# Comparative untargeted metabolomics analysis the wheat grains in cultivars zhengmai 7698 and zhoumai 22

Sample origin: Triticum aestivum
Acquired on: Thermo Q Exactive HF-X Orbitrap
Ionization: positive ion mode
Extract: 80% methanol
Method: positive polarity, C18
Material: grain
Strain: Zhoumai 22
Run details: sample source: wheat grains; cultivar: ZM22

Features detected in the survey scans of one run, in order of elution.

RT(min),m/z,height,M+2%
5.27,551.224,1.0e7,-
5.27,802.328,8.1e6,-
5.27,753.271,7.9e6,-
5.27,1395.040,7.5e6,-
5.27,725.276,6.8e6,-
5.27,538.192,6.8e6,-
5.27,1395.241,6.8e6,-
5.27,1394.640,5.7e6,-
5.27,457.255,4.7e6,-
5.27,691.292,4.5e6,-
5.27,601.260,4.5e6,-
5.27,140.050,4.4e6,-
5.27,1162.200,4.3e6,-
5.27,558.143,3.9e6,-
5.27,453.271,3.8e6,-
5.27,145.065,3.8e6,-
5.28,188.089,2.1e7,-
5.28,419.152,1.9e7,-
5.28,529.240,1.8e7,-
5.28,443.275,1.8e7,-
5.28,441.260,1.3e7,-
5.28,695.265,1.1e7,-
5.28,241.105,1.1e7,-
5.28,423.249,8.6e6,-
5.28,205.079,7.5e6,-
5.28,321.192,7.2e6,-
5.28,475.252,6.8e6,-
5.28,447.307,6.4e6,-
5.28,603.132,5.2e6,-
5.28,223.108,4.3e6,-
5.28,349.173,4.2e6,-
5.28,367.197,3.9e6,-
5.29,543.169,1.7e7,-
5.29,579.168,1.5e7,-
5.29,342.239,1.5e7,-
5.29,571.164,1.1e7,-
5.29,761.275,6.2e6,-
5.29,481.132,6.2e6,-
5.29,695.806,6.0e6,-
5.29,609.179,5.8e6,-
